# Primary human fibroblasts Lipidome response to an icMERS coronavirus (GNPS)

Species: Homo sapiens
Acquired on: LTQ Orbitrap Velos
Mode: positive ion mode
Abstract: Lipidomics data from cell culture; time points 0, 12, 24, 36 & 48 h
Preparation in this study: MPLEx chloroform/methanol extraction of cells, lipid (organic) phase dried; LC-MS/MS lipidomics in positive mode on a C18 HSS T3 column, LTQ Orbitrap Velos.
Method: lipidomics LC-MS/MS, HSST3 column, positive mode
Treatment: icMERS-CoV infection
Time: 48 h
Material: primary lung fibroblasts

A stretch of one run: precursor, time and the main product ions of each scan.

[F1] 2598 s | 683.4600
strong (>30%): 429.1208 552.6690 665.4857
medium (5-30%): 309.2960 314.3066 341.0850 355.2051 397.3359 445.1638 537.4729 548.1313 553.3403 559.5861 569.4104 585.6168 598.5369 609.3403 623.3784 624.5410 625.6042 666.5193
weak (<5%): 580.7053

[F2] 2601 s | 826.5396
strong (>30%): 184.0804 627.9649 641.5861 739.5938 741.5967 767.6527 794.7269 808.8462
medium (5-30%): 340.4050 421.3477 488.3989 562.5027 656.7973 696.6338 723.4524 725.3969 726.8318 728.7759 734.1967 750.6259 768.6709 780.6622

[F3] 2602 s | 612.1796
strong (>30%): 355.0684 356.0690 357.0663
medium (5-30%): 149.0442 167.0547 221.0834 222.0837 223.0799 239.0939 241.0908 281.0500 282.0500 283.0472 285.0086 286.0088 287.0056 299.0605 300.0615 301.0575 402.9811 417.0334 420.9927

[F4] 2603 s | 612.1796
strong (>30%): 355.1215 356.1173 357.1406
medium (5-30%): 281.0928 283.0717 325.3309 373.2613 579.2082 593.7043 594.5695 595.4909
weak (<5%): 221.1225 222.1845 223.1809 269.1988 282.1190 326.4013 357.8575 371.3094 372.2071 417.1871 553.8641

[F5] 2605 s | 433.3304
strong (>30%): 127.1175 141.1225 275.1558 289.1402
medium (5-30%): 85.1213 99.0369 148.9980 293.2241 307.1972 320.9854 322.9764 415.5057
weak (<5%): 139.9061 195.1429 211.0054 273.2918 275.8110 290.0237 318.9063 373.3312 375.4449 416.3296

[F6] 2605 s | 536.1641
strong (>30%): 149.0445 281.0505 299.0610 415.0356
medium (5-30%): 167.0549 221.0836 223.0629 239.0942 341.0169 344.9754 359.0277
weak (<5%): 104.1067 147.0653 225.0426 283.0289 297.0815 326.9648 355.0690 503.1050

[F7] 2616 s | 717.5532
strong (>30%): 184.0213 699.5796
medium (5-30%): 700.5361
weak (<5%): 385.3558 469.1208 503.5565 577.0601 610.3857 619.5934 623.5307 632.3268 641.6992 656.7972 657.5892 659.6243 673.5310 682.5098

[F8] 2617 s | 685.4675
strong (>30%): 149.0445 221.0836 225.0422 239.0940 341.0168 342.0171 355.0686 356.0692 359.0275 360.0279 429.0875 430.0880
medium (5-30%): 167.0556 184.0725 222.0834 226.0425 240.0941 281.0499 285.0090 299.0607 300.0613 401.9850

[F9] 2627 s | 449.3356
strong (>30%): 431.4230
medium (5-30%): 123.0999 141.1863 142.1138 165.1511 290.3297 291.2430 307.2990 308.2661 309.2819 389.3514 391.3728 432.5035 433.2517
weak (<5%): 109.0977 193.1662 247.2087 295.2622 365.1844 393.3322 403.3912 419.7237

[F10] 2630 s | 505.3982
strong (>30%): 487.5341
medium (5-30%): 265.2241 283.0892 407.3532 417.2086 445.3292 447.3310 449.5274 460.4595 461.5096 488.4282 497.0106
weak (<5%): 220.9975 237.1934 251.1581 319.2422 377.3422 385.2917 411.3475 415.2460 463.4416 489.2813

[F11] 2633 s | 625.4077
strong (>30%): 517.4250 533.4390 607.4966
medium (5-30%): 251.0855 341.1705 387.3147 411.3688 503.4330 515.4323 569.4811 608.5420
weak (<5%): 201.0101 215.0986 221.1243 249.1389 319.2858 345.3649 393.3969 513.3054 549.3088 551.3504 565.3471

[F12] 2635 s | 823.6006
strong (>30%): 340.3200 623.4968 823.6009
medium (5-30%): 123.1165 202.1065 283.2621 284.1846 366.3356 402.2110
weak (<5%): 102.0907 166.1589 184.0724 324.2154 367.2577 422.3982 524.3231 583.4630 649.5147 705.5741

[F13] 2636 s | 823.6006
strong (>30%): 340.3409 623.6028
medium (5-30%): 283.3428 284.1758 402.2410 567.4634 583.6067 705.6664 723.7045
weak (<5%): 202.1320 341.1800 367.2888 422.4859 485.4004 540.6848 624.8147 649.7894 736.6523 764.7462 779.6810 805.6782 806.6176

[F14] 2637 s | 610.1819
strong (>30%): 355.0687
medium (5-30%): 149.0443 221.0834 239.0940 281.0503 285.0088 299.0609 344.9750 400.9833 415.0350 418.9938
weak (<5%): 167.0549 225.0422 266.9980 326.9632 339.0378 359.0269 373.0796 489.0547

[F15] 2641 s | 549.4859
strong (>30%): 493.3407
medium (5-30%): 237.2391 437.2705 489.5691 491.4556 531.4691 532.4127 541.1640
weak (<5%): 123.1503 137.1280 219.2215 239.2665 445.5126 459.4190 461.3826 465.3137 475.6897 494.4612 502.4788 505.4856 513.4839 543.2424

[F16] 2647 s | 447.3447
strong (>30%): 141.0559 289.1446 307.1730
medium (5-30%): 85.1020 99.0824 149.0723 166.9617 288.2061 429.3225 431.2337
weak (<5%): 132.1139 141.8254 308.0117 391.3607 430.2994

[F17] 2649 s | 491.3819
strong (>30%): 473.4913
medium (5-30%): 403.4040 431.4593 474.4212 482.9397
weak (<5%): 137.1669 195.2332 337.4181 359.3423 361.3937 387.4333 389.2864 399.3452 406.2934 407.2860 415.3438 417.4788 419.2006 435.5031 445.5081 447.5047 463.4559

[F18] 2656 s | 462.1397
strong (>30%): 95.0853 96.0878 109.1010 123.1166 184.1686 214.2681 226.2179 341.0160 359.0263 365.1930 429.0845 444.3694
medium (5-30%): 182.7935 298.2733

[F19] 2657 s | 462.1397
strong (>30%): 445.2445
medium (5-30%): 443.4633
weak (<5%): 151.1068 194.1684 209.1824 221.1325 236.1658 290.3008 377.1211 387.4678 388.4216 401.6631 402.4710 404.4332 405.4242 417.4608 418.4933 425.7162 427.3354 429.3042 453.2389

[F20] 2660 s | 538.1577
strong (>30%): 149.0443 281.0502 283.0473 299.0606 300.0614 301.0580 417.0333
medium (5-30%): 150.0433 151.0410 167.0548 221.0835 223.0636 282.0505 343.0144 346.9725 359.0268 361.0248 415.0342 416.0348 419.8482 478.8636 505.1038

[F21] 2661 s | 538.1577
strong (>30%): 505.1136 521.1196
medium (5-30%): 281.0714 283.0339
weak (<5%): 282.1375 478.2742 503.6723 519.4790 521.9709

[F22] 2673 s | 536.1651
strong (>30%): 149.0445 281.0505 299.0610 415.0354
medium (5-30%): 167.0550 221.0836 223.0629 239.0942 341.0169 344.9753 359.0277
weak (<5%): 147.0653 225.0422 283.0299 297.0806 326.9643 355.0690 503.1061

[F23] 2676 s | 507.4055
strong (>30%): 489.4875
medium (5-30%): 409.3542 419.4529 447.4795 448.4892 449.3680 451.4574 461.5585 471.4827 490.3894
weak (<5%): 183.1718 225.1699 253.1109 301.3495 357.2763 401.3448 431.4440 433.4560 445.4425 464.2134 477.3648 499.5740

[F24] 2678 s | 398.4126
strong (>30%): 299.1227 380.4125 381.3519
medium (5-30%): 199.0983 255.2605 267.2462 300.1573 311.1727 337.1301 338.3360 339.3601 340.3065 341.3389 342.3803 353.3524 356.0219 362.3705 363.3578 366.4268
weak (<5%): 323.3842 324.1646 325.3600

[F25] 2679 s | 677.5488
strong (>30%): 184.0728
medium (5-30%): 185.0763 186.0771
weak (<5%): 104.1069 124.9994

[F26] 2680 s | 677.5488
strong (>30%): 184.0889 185.0971
medium (5-30%): 186.0627 659.6662
weak (<5%): 547.4696 555.5056 603.5243 617.6280 621.4592 660.6393

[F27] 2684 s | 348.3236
strong (>30%): 330.3483 331.2555
medium (5-30%): 124.0986 217.2135 220.1850 222.1626 229.1823 233.2256 261.1691 262.9757 271.1801 274.0210 285.1517 288.2969 289.2110 305.3243 310.8415 312.3499 313.1482 320.3126 321.1493 345.1790

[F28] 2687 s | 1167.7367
strong (>30%): 287.7343 387.3223 415.0645 505.5868 620.7553 622.0924 813.0485 831.2787 863.5321 886.5399 959.4083 972.2612 984.9805 1047.8358 1056.1788 1082.9615 1084.9805 1121.7697 1126.1329 1141.6946 1149.6250 1150.9290

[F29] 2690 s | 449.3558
strong (>30%): 141.0510 142.1083 289.1158 290.1759 291.1305 308.2197 309.1936 431.4508
medium (5-30%): 85.0537 99.1180 100.0890 123.0431 143.1233 148.9994 150.0086 307.2646 361.3864 375.3339 389.2747 405.3830 413.4813 433.2081

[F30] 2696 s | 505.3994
strong (>30%): 487.4874
medium (5-30%): 221.1359 281.1881 283.1310 299.3532 351.7285 417.2171 445.4882 461.7218 464.2739 469.6862 470.4308 488.8549 497.3085
weak (<5%): 209.1864 231.2003 282.3356 285.2899 319.3871 375.3872 395.8977 475.7286

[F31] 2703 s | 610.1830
strong (>30%): 355.0688
medium (5-30%): 149.0444 221.0835 239.0941 281.0504 285.0088 299.0609 400.9838 415.0352 418.9941
weak (<5%): 167.0548 225.0419 266.9978 326.9644 344.9753 359.0284 373.0797 489.0542

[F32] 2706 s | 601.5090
strong (>30%): 313.2816 314.2804 315.2748 583.5306
medium (5-30%): 269.3166 270.3260 309.2993 470.4496 543.5690 584.5291
weak (<5%): 203.2097 271.2543 344.3378 469.3919 471.4344 517.3834 527.5959 541.3873 545.5630 565.3479 569.5054 592.9243

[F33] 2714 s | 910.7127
strong (>30%): 650.6294 892.6880 893.7083
medium (5-30%): 283.1250 298.9381 319.0622 339.3195 340.3530 394.3693 575.6318 623.4596 649.6945 651.7385 748.5607 762.5425 825.7394 850.7836 851.7157 852.6298 865.4485 874.7925 875.6792

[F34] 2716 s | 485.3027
strong (>30%): 425.4977 467.4088 468.5453
medium (5-30%): 193.2260 289.1636 325.3324 353.1984 355.2220 359.3611 384.3571 395.3504 397.4261 411.1520 427.4019 429.4485 438.6607 439.4721 441.5140 442.3757 449.5024 466.4973 476.9408

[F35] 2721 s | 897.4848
strong (>30%): 298.9920 313.2725 343.1931 897.4745
medium (5-30%): 95.0853 203.1788 280.9729 283.0179 302.9626 361.2714 399.2191 449.1945 479.1821 599.5006 611.2513 659.2465 753.4368
weak (<5%): 207.9968 304.9623 431.1885 519.2029 567.1950

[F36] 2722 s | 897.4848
strong (>30%): 299.0196 637.5758
medium (5-30%): 343.2335 479.2952 567.3236 585.4243 593.4159 611.4469 641.3484 655.6530 879.6139
weak (<5%): 305.0757 344.2032 399.3534 431.3219 505.4791 599.6783 638.5837 659.4418 735.6986 753.6385 812.6216

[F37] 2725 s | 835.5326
strong (>30%): 650.6547 748.6614 750.6238 776.7191 817.7042
medium (5-30%): 184.1472 355.1862 356.1108 357.1945 358.1560 477.2953 495.3300 575.5698 649.6306 697.6742 737.5769 747.5896 775.7816 789.8425 791.7810 800.1304 818.6473

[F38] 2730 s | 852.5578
strong (>30%): 184.0714 765.6320 834.8380
medium (5-30%): 667.6282 698.7616 766.6078 767.7510 778.7169 793.7599 808.7523 816.7123 835.8229
weak (<5%): 495.4550 524.6251 531.8290 606.6302 661.6251 668.7177 750.5798 776.7833 810.9789 818.5017

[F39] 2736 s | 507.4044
strong (>30%): 489.4718
medium (5-30%): 253.0469 448.5246 451.3804 471.5313 490.5367
weak (<5%): 225.0888 281.2753 329.3946 405.4218 407.3246 409.4348 419.4668 433.3851 443.4492 445.4746 446.8544 449.3227 461.4673 475.5590 477.4528 498.8031

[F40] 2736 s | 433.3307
strong (>30%): 98.9839
medium (5-30%): 149.0228 208.9522 210.9492
weak (<5%): 95.0852 97.1009 109.1009 118.1228 119.1251 123.0798 123.1164 125.1321 137.1315 149.0598 149.1324 212.9466 316.3500 320.9190 322.9155

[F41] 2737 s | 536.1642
strong (>30%): 149.0443 281.0503 299.0608 415.0351
medium (5-30%): 167.0549 221.0834 223.0627 239.0935 341.0168 344.9752 359.0276
weak (<5%): 147.0650 225.0423 297.0818 326.9642 355.0675 503.1059

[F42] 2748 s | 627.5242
strong (>30%): 314.3590 339.3493 340.3162 341.3652
medium (5-30%): 270.2478 571.5878 609.6545 610.7279
weak (<5%): 173.1989 265.3204 287.3558 315.3397 342.3627 344.3846 371.3774 381.4129 395.4687 469.4656 553.0852 567.5209 568.6935 569.5253

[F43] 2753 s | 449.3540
strong (>30%): 141.1187 142.1693 289.2657 290.2249 291.1860 309.3047 431.4580
medium (5-30%): 99.1234 100.0868 143.1419 308.2355 413.4982 432.3528
weak (<5%): 149.1137 150.0401 287.8152 305.3144 335.3529 389.1268 393.4126 403.4664 433.2447

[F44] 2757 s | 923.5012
strong (>30%): 299.0045 663.5917
medium (5-30%): 343.2241 479.3030 567.3591 619.3271 681.5948 779.6191 905.7070
weak (<5%): 339.3079 369.2902 399.2153 457.3124 505.3562 545.2902 563.3205 585.4974 625.6737 641.3281 659.4982 664.5170 906.7925

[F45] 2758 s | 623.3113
strong (>30%): 267.2563 606.2683
medium (5-30%): 322.0426 567.4615 604.8691
weak (<5%): 313.3679 322.7836 511.5056 534.8615 535.4621 547.5668 549.4928 563.6351 565.6224 579.5162 604.0497 615.1358

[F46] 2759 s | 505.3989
strong (>30%): 487.5876
medium (5-30%): 165.0677 179.1089 193.1107 205.2135 219.1650 272.2153 282.1182 339.2854 365.7590 373.4620 375.3734 384.2870 415.1591 421.4703 429.4105 431.3827 463.5176 464.3683 469.5139 488.5101 497.0734

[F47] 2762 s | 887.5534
strong (>30%): 626.6693 627.6428
medium (5-30%): 283.3281 339.2256 441.4018 583.3256 625.6532 802.6429 855.7915 869.5219
weak (<5%): 270.2888 311.3299 344.3529 369.3339 469.4629 600.1996 601.6147 603.5321 628.2985 645.8025 723.5327 853.7607

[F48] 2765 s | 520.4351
strong (>30%): 502.4857 503.3771
medium (5-30%): 264.1998 447.4012 460.4218 462.4077 464.3571 485.2841 504.2066
weak (<5%): 282.1174 324.3270 366.3458 445.4521 446.4771 461.5563 463.4695 473.6667 476.4408 477.4952 488.5438 492.7350 511.9767

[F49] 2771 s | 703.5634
strong (>30%): 184.0890
medium (5-30%): 185.0700 186.0642 685.6925
weak (<5%): 504.5361 643.6875 644.7220 645.6023 684.7540 686.5372

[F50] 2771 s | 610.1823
strong (>30%): 149.0443 221.0834 239.0940 285.0087 299.0608 355.0686
medium (5-30%): 167.0547 184.0726 225.0420 266.9980 281.0503 344.9751 400.9835 415.0354 418.9938
weak (<5%): 104.1067 147.0645 185.0761 268.9769 326.9644 339.0369 359.0273

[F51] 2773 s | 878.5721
strong (>30%): 286.8091 791.4865 802.8027 860.7235 861.6034 878.5641
medium (5-30%): 283.0930 469.4991 478.4414 483.4330 532.2714 566.9968 575.2802 599.7250 621.5630 622.4908 724.5619 731.5808 775.9834 818.5784 842.9961 843.9470

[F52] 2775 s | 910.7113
strong (>30%): 283.0179 284.0214 285.0224
medium (5-30%): 286.0254 626.5183 628.5255 648.5009 649.5034 650.5083
weak (<5%): 93.0699 95.0855 121.1003 203.0511 263.1459 265.0062 339.2831 340.2921 341.2931 547.3518 556.3438 627.5249 668.5165

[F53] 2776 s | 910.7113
strong (>30%): 648.7091 649.6153 650.6811
medium (5-30%): 283.0929 284.0842 285.1490 628.6842 647.6628 651.6066 892.6854
weak (<5%): 286.1102 626.6704 627.8307 629.8375 666.7034 668.3086 669.0897 798.8556 809.7791 865.9323 893.7327 902.4280

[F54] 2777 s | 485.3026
strong (>30%): 109.1008 123.1182 133.0863 137.1331 149.0593 185.8533 242.9776

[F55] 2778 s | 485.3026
strong (>30%): 466.4170 467.4400 468.3962 476.7556
medium (5-30%): 235.1954 295.1666 359.2509 367.3033 373.3151 385.2878 409.3477 411.3436 425.4420 426.3492 427.3425 429.3596 432.4393 439.4846 442.3805 448.7280 449.4600 450.5216

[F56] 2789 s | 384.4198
strong (>30%): 212.2348 366.4321
medium (5-30%): 296.2574 328.3798 367.3882
weak (<5%): 111.1285 152.1770 156.0763 184.1970 213.0252 243.2404 253.2921 287.2982 297.2615 321.3520 327.3357 349.4060 358.2637 369.4317 375.7657

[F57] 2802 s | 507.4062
strong (>30%): 489.4647
medium (5-30%): 253.0439 447.4645 448.4152 461.4358 471.4517
weak (<5%): 224.9872 323.3583 333.3665 335.2802 337.2169 377.4417 389.4011 411.4009 419.3398 433.3965 451.3930 463.4840 475.3964 477.4848 490.5851 498.7037

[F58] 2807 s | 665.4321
strong (>30%): 541.4758 591.3581 647.4203
medium (5-30%): 146.9813 184.0728 479.2341 497.2417 535.2952 540.4727 553.3031
weak (<5%): 149.0591 152.1594 255.8778 320.8510 394.2484 398.1757 419.3954 501.4956 533.4746 552.2946 609.3636 635.6382

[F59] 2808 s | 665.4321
strong (>30%): 609.4981 647.5970
medium (5-30%): 540.6362 541.6281 591.4971
weak (<5%): 553.3876 630.6077 648.6891

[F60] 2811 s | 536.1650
strong (>30%): 149.0445 281.0504 299.0610 344.9754
medium (5-30%): 167.0550 221.0835 223.0629 225.0422 239.0941 326.9646 341.0167 359.0277 415.0353
weak (<5%): 147.0652 283.0284 355.0695 364.3928 399.0037 423.1705

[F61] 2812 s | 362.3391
strong (>30%): 362.3378
weak (<5%): 95.0852 97.0648 97.1357 99.0437 106.9010 107.0845 113.0597 117.1208 166.9162 166.9936 219.2453 332.2230 344.2263 344.3067 344.3295

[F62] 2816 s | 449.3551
strong (>30%): 141.1309 142.1735 289.1674 290.2213 291.2174 431.4872
medium (5-30%): 85.0984 149.0508 307.2882 308.2844 309.2671 413.4771
weak (<5%): 123.1441 150.0419 151.1704 195.2230 305.3517 407.6649 430.3165 432.6559 433.3070 440.2443

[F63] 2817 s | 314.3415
strong (>30%): 296.3237
medium (5-30%): 297.2859
